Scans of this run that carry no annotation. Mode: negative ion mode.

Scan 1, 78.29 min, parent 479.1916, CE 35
279.328 364
280.297 999
281.327 124

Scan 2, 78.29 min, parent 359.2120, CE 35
193.044 20
231.266 86
234.200 155
271.307 24
275.275 200
277.315 144
287.251 149
289.255 47
299.358 170
315.220 999
331.303 171
341.318 254

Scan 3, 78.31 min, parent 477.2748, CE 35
279.284 999

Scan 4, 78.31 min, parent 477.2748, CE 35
279.274 999
280.266 168

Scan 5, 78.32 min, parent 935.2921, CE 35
415.309 62
459.195 138
487.156 41
579.333 268
607.238 77
623.333 329
651.190 119
677.299 136
743.404 195
771.253 999
787.291 628
797.288 129
815.237 704
891.381 30

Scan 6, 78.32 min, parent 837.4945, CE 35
359.384 202
415.875 234
505.419 431
539.427 183
579.506 167
662.466 466
669.312 447
683.230 185
752.843 194
790.521 276
793.035 999
803.734 259
810.156 342
819.225 259

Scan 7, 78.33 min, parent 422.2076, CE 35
169.201 279
187.054 396
194.938 332
204.049 341
276.006 249
294.983 642
321.180 500
322.231 468
341.398 486
358.386 792
361.087 607
386.273 208
406.318 301
412.367 999

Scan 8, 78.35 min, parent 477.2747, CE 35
279.269 999
280.305 224

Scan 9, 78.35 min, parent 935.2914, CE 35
415.274 71
443.237 26
459.219 143
487.289 52
579.281 328
607.198 109
623.248 299
651.239 127
677.369 101
743.360 184
771.254 999
787.325 664
797.431 80
815.257 782

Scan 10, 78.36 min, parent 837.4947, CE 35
256.119 331
317.396 274
329.335 245
403.252 274
585.315 420
617.416 280
691.341 634
692.928 483
703.963 163
717.150 492
787.570 897
791.442 831
793.232 999
819.701 434

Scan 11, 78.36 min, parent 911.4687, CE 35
279.290 136
477.374 999
849.524 23
867.172 29
879.275 21
893.091 28

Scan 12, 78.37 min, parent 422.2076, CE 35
221.191 145
228.281 185
239.156 475
248.140 147
273.282 169
295.964 205
304.380 245
348.692 165
357.761 216
376.313 272
389.203 663
403.309 999
404.372 845
405.156 361

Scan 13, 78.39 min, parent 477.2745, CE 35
279.288 999
280.290 139

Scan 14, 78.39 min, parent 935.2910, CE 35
415.280 62
459.177 145
485.300 25
487.181 48
579.347 352
607.277 98
623.211 318
651.231 152
677.280 103
743.231 138
771.342 999
787.403 656
797.308 93
815.144 731

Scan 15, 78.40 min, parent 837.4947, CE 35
449.302 211
506.720 203
520.456 465
527.300 871
567.679 468
674.895 613
759.454 303
776.558 236
790.879 999
793.163 389
807.578 749
818.755 282
819.503 610
820.326 448

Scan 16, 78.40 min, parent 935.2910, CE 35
459.189 165
579.295 409
580.326 136
623.267 351
624.390 114
651.201 150
677.260 101
743.291 184
771.275 999
772.362 454
787.316 605
788.313 293
815.191 832
816.198 316

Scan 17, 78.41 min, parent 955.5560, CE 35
696.981 23
773.475 40
790.125 29
791.472 142
815.499 96
816.368 375
817.426 999
832.602 34
834.251 39
835.235 174
877.235 42
911.332 47
935.112 28
937.477 45

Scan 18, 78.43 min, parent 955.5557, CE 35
476.235 49
477.351 66
601.576 25
790.278 72
791.283 90
803.424 58
815.277 46
816.421 273
817.478 999
829.824 37
834.108 143
835.235 295
911.222 71
937.278 34

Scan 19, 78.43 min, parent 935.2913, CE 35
459.146 144
579.264 363
580.298 180
623.266 322
624.351 135
651.137 136
677.278 108
743.265 179
771.270 999
772.282 554
787.290 592
788.283 367
815.145 788
816.278 412

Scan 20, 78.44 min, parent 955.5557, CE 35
279.958 64
345.007 99
546.485 75
580.484 90
626.231 290
791.930 160
792.568 71
816.336 91
818.067 999
833.454 73
836.383 113
837.213 161
837.853 104
860.432 94

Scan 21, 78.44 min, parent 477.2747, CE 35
279.347 543
280.296 999
281.292 525

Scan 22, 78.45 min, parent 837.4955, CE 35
373.426 378
440.240 305
553.287 772
594.430 425
624.459 404
651.880 334
711.687 311
723.366 982
742.566 553
791.490 623
802.455 403
815.953 606
819.672 999
820.873 684

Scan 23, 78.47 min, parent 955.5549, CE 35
476.302 37
477.402 78
487.321 34
624.396 45
716.618 33
789.690 32
790.506 70
791.354 240
816.311 428
817.437 999
834.194 46
835.234 300
936.699 29

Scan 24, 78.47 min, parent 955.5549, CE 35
310.944 141
477.358 224
626.316 620
791.694 188
817.319 497
818.532 999
833.269 138
835.152 161
836.315 443
837.456 298
850.997 116
860.463 587
910.304 113
912.411 156

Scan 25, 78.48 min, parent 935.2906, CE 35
459.138 170
579.273 359
580.298 196
623.285 354
624.367 164
651.181 150
743.264 163
744.287 107
771.276 999
772.263 734
787.293 589
788.318 417
815.199 694
816.198 451

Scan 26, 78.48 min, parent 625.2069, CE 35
193.062 23
313.190 283
341.137 20
433.179 72
461.120 26
487.234 999
505.035 137
579.134 22

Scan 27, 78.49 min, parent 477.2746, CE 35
279.341 481
280.311 999
281.266 314

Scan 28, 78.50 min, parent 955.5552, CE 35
272.200 80
448.281 129
477.459 138
626.535 72
673.102 82
774.335 75
781.097 69
800.603 105
816.280 175
817.443 332
818.379 999
836.125 244
860.545 255
912.466 111

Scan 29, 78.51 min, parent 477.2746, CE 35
279.310 330
280.250 999
281.314 184

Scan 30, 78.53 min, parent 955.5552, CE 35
309.100 256
477.437 227
587.260 162
596.180 272
627.398 346
673.231 169
819.459 418
837.163 999
838.419 153
851.544 120
861.561 279
879.929 262
917.101 184
925.449 201

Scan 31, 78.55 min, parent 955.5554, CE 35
626.529 265
699.379 353
741.431 270
793.436 302
819.536 423
828.424 129
837.301 999
838.461 193
861.557 213
895.151 175
911.781 325
925.659 137
939.494 297
942.324 231

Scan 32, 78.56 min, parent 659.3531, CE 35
403.481 283
441.449 183
447.753 216
531.394 657
545.786 695
563.635 416
575.308 468
582.948 202
597.207 451
613.336 999
623.621 371
624.449 259
637.166 635
641.647 438

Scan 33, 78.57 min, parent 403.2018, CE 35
165.122 129
189.121 54
194.058 76
203.110 220
248.238 53
255.251 85
272.165 167
273.217 260
275.240 52
315.265 120
341.314 54
358.429 58
359.291 999
385.247 55

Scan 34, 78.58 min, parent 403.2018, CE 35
165.061 125
189.182 58
194.050 76
203.182 212
234.196 46
248.092 62
255.206 94
272.139 175
273.230 259
275.307 48
315.358 105
341.251 60
359.311 999
385.215 73

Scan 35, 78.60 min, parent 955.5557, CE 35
506.372 230
551.115 185
626.227 346
632.085 240
653.328 188
681.368 147
809.390 166
818.572 471
819.660 162
837.228 999
838.311 372
875.821 684
911.187 174
939.582 594

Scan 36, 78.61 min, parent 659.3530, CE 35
255.180 154
335.118 270
338.121 408
378.916 285
389.090 506
505.410 156
539.615 187
553.511 858
575.228 119
613.382 999
627.280 654
640.511 335
641.541 372
645.164 493

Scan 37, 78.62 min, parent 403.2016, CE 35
165.149 118
187.127 46
189.191 43
194.040 60
203.174 230
235.214 57
248.089 62
255.264 115
272.198 142
273.242 323
315.249 128
341.240 72
359.334 999
385.383 44

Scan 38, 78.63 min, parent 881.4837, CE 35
309.097 190
327.122 220
431.034 206
501.378 380
505.538 368
613.497 367
623.397 183
705.750 226
726.560 880
805.820 290
818.235 368
819.326 227
862.561 999
863.294 691

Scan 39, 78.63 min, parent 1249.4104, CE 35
773.252 50
799.162 64
919.387 49
937.382 628
947.371 51
951.536 63
965.208 77
991.319 93
1057.300 116
1084.819 63
1085.478 185
1110.356 39
1111.467 382
1129.241 999

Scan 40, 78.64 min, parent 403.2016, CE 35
165.124 139
194.093 71
195.186 82
203.150 247
204.231 105
235.183 75
248.142 71
255.195 90
272.191 151
273.191 318
274.220 132
315.283 104
359.309 999
360.258 605

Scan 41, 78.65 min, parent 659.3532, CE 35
279.069 402
397.690 130
419.277 581
439.042 163
517.108 405
532.275 198
593.787 122
597.749 201
612.593 239
613.223 287
615.134 163
623.648 488
641.080 209
641.741 999

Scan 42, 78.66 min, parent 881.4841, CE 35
347.199 468
420.114 248
462.319 415
538.286 168
567.540 159
699.605 532
761.547 285
777.579 999
789.685 570
806.872 415
820.804 364
835.352 241
837.539 345
863.220 679

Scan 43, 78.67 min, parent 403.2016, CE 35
165.109 144
189.155 75
195.086 73
203.134 240
204.203 93
255.168 106
256.185 92
272.248 108
273.186 335
274.261 211
315.299 114
316.256 114
359.284 999
360.279 907

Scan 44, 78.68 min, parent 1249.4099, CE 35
773.288 38
799.284 29
935.462 49
937.375 573
947.415 89
951.371 46
965.248 114
991.346 57
1057.452 70
1083.380 44
1085.306 193
1110.276 72
1111.468 359
1129.236 999

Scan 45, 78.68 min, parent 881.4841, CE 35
551.587 537
555.438 833
573.145 400
616.234 651
650.389 820
714.346 452
743.866 388
762.102 839
786.408 422
835.956 935
836.769 457
846.215 723
850.044 999
874.959 664

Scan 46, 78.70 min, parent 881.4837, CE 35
246.954 404
426.208 706
477.408 344
624.468 289
741.909 202
759.770 252
817.254 196
820.349 341
826.917 280
827.653 267
829.427 999
835.262 425
853.907 549
862.816 290

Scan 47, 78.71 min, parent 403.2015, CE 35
165.107 135
194.059 80
195.097 55
203.145 208
235.260 69
248.119 77
255.178 93
272.248 135
273.220 251
274.303 72
315.316 110
341.302 54
359.299 999
360.262 325

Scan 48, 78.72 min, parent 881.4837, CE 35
269.039 214
347.068 315
403.363 332
465.091 379
552.476 482
686.334 216
716.927 454
743.238 510
753.437 999
762.500 521
836.905 879
846.604 250
859.765 757
864.018 368

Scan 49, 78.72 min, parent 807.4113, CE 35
269.157 112
285.213 59
327.964 62
402.079 62
403.275 999
643.333 69
657.507 66
668.881 83
745.139 105
759.630 63
760.538 80
761.542 115
788.359 67
789.187 177

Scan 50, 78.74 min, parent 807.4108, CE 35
269.247 82
315.217 42
398.096 59
403.374 999
447.450 55
467.492 49
497.811 53
530.547 95
617.363 69
623.276 48
625.452 50
743.438 62
760.318 100
763.384 75

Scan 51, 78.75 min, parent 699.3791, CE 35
397.174 87
653.295 999

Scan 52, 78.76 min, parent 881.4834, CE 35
331.791 533
449.319 224
477.178 184
506.311 195
631.330 292
642.881 235
734.452 272
772.318 512
777.109 243
785.405 996
836.599 999
838.214 391
846.448 528
849.685 313

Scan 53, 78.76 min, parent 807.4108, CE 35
273.323 92
327.382 91
403.384 999
404.337 306
412.255 180
478.441 123
644.114 110
669.352 176
748.176 92
762.303 208
763.719 106
764.497 90
785.727 78
791.295 481

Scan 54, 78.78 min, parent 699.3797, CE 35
397.288 103
415.263 26
653.249 999

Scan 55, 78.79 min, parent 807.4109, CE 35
359.264 139
403.304 999
433.318 23
479.227 78
513.253 27
598.416 21
673.589 30
684.852 22
731.337 32
760.790 146
763.337 125
770.753 47
788.415 40
789.530 135

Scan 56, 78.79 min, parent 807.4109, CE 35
330.408 96
373.151 115
403.343 999
404.208 190
448.466 185
463.147 100
673.282 84
713.784 72
736.558 74
762.391 294
763.880 107
764.549 143
771.596 86
790.199 78

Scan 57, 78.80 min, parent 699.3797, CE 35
309.210 35
397.249 54
398.080 67
522.223 25
653.281 367
654.323 999
656.251 23

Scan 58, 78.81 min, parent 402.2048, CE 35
165.076 121
193.049 43
203.205 199
229.145 68
247.182 64
255.146 66
271.154 61
272.174 174
273.212 124
314.255 65
315.231 49
340.289 37
358.288 999
384.352 69

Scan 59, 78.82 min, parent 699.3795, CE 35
397.245 74
653.246 999

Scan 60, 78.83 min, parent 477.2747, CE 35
279.248 999

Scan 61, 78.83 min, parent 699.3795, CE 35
275.212 29
397.218 68
398.096 31
416.440 43
653.341 250
654.301 999

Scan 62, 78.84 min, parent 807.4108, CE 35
269.149 152
403.157 999
404.377 795
491.125 169
496.115 113
567.109 222
612.197 103
624.407 206
679.472 97
745.548 427
765.574 160
772.272 465
789.577 348
790.824 157

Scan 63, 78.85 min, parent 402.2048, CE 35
165.130 112
189.196 48
193.183 44
203.237 228
247.268 73
255.169 96
272.241 186
273.206 148
314.319 78
315.389 86
340.345 49
358.307 999
383.811 45
384.440 49

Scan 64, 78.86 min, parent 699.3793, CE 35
397.361 48
643.913 30
653.238 348
654.208 999

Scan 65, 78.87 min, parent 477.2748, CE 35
279.293 999

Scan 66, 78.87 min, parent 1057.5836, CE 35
531.459 207
537.177 176
703.456 162
847.832 238
866.560 225
873.321 545
878.592 242
893.520 470
907.445 307
923.750 163
953.203 999
969.584 162
1024.207 152
1040.383 165

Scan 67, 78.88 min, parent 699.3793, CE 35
199.045 22
397.302 84
398.409 37
492.245 23
549.413 29
551.317 66
587.258 23
603.648 56
640.162 26
641.138 24
654.328 211
655.314 999
657.723 82
683.111 68

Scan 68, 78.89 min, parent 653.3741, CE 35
235.110 58
287.050 39
305.171 72
397.185 999
415.321 409

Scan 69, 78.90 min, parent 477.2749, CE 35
279.263 999

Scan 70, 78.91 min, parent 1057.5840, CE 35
494.306 195
609.210 58
631.567 371
688.395 91
727.563 114
767.566 384
919.078 293
920.100 277
1039.429 999

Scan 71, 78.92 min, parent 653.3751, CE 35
235.128 73
287.106 43
305.172 82
397.168 999
415.273 304

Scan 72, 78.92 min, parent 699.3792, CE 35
398.286 56
399.250 58
417.192 85
447.273 34
513.536 34
605.489 79
621.953 30
641.684 25
653.302 98
654.301 344
655.313 999
665.157 26
681.810 39
683.609 143

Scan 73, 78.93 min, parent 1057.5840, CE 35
656.470 329
737.514 424
743.584 673
748.420 454
776.211 260
799.634 435
800.458 597
812.387 506
849.042 450
903.762 588
906.344 999
952.728 775
1014.406 989
1041.106 707

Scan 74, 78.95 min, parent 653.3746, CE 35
235.128 79
287.156 38
305.144 65
397.254 999
415.313 412

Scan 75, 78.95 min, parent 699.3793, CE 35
257.210 29
274.920 32
397.016 55
398.142 25
445.300 36
539.370 40
581.438 40
621.489 95
652.968 61
654.251 357
655.336 999
657.337 56
683.505 28
684.578 25

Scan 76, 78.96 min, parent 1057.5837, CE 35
428.922 917
459.153 884
507.016 750
543.164 379
703.309 923
711.492 332
757.279 851
799.339 713
823.307 389
853.387 782
893.458 999
918.749 621
977.922 482
1042.422 702

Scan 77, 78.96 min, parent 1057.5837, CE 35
488.151 153
542.059 349
547.061 307
607.429 479
756.739 257
800.090 320
920.412 679
921.353 306
936.270 352
945.030 194
1014.572 999
1027.802 232
1030.848 127
1040.519 148

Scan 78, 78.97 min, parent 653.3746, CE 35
235.235 104
236.236 32
287.038 35
288.149 28
305.102 118
306.288 37
362.028 26
397.191 999
398.214 673
415.239 231
416.320 326
447.332 32
608.585 29
618.161 36

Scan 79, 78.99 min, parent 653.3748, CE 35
235.070 66
235.993 32
253.280 27
287.155 60
288.143 46
305.130 155
306.194 31
397.166 999
398.237 781
415.196 290
416.264 193
608.333 74
636.165 57

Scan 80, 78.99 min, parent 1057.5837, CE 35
475.253 227
509.510 185
526.496 712
686.119 191
711.303 189
732.508 481
754.318 229
800.446 563
927.231 173
989.577 561
1014.304 599
1020.771 354
1040.240 999
1043.488 496

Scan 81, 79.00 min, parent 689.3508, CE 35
235.227 53
305.177 75
397.266 999
415.137 261
433.373 23
642.074 42
643.541 39
653.205 378

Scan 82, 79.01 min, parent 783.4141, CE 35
397.209 251
415.465 207
445.088 143
492.125 82
497.493 79
619.181 88
653.264 999
703.553 90
707.219 104
721.077 104
730.976 182
736.999 288
739.212 127
765.283 220

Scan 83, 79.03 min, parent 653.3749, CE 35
235.122 86
236.201 54
287.132 58
288.085 23
305.137 114
306.047 45
397.218 999
398.173 890
415.213 415
416.284 317
447.334 29
561.674 23
574.244 21
627.279 58

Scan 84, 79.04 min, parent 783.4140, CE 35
227.191 127
397.264 447
427.239 156
452.224 309
507.428 114
543.804 182
645.299 119
653.226 999
699.337 195
721.025 192
737.434 795
747.122 111
750.643 85
765.314 222

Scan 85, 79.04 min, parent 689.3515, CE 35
235.178 28
287.332 29
305.169 45
359.217 24
397.141 999
415.332 218
643.019 21
645.570 24
652.698 131
653.464 341
661.070 25

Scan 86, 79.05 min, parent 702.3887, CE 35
275.060 102
275.999 80
291.301 53
379.400 97
410.150 162
464.207 85
584.876 76
611.799 52
655.296 375
656.318 999
658.537 67
664.339 66
666.195 169
684.381 224

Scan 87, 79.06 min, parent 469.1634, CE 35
174.954 999
225.116 21
380.421 22
389.320 26
391.282 26
392.409 70
409.337 37
424.324 343
425.488 60
433.215 60
450.462 91
451.535 92

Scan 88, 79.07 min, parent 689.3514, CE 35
235.174 46
279.278 43
323.203 21
366.364 35
397.191 999
415.202 300
481.145 30
569.425 46
580.903 39
605.177 36
642.788 70
653.260 418

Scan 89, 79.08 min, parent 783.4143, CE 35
225.081 103
258.848 161
397.163 232
415.269 296
452.165 177
540.874 141
589.538 188
653.057 999
674.174 122
678.932 208
687.537 136
699.375 200
722.696 225
737.003 971

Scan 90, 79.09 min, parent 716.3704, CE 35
384.985 648
463.359 684
474.501 550
497.479 500
505.229 749
578.665 509
581.396 809
627.719 519
632.335 987
651.149 326
670.281 999
671.961 389
698.614 777
699.272 325

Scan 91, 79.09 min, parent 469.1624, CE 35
174.970 999
299.199 30
329.327 60
392.309 103
409.238 56
423.259 46
424.349 297
425.396 79
450.458 81
451.374 86

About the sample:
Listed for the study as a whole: Petroselinum crispum, blank sample
Instrument: LTQ-FT (Thermo Fisher Scientific)
Sample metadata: cultivar: Paramount; organism: Petroselinum crispum; tissue: root; treatment: cultivation shelf grown, 15N labeled
Project: LC-MS analysis of parsley
Repository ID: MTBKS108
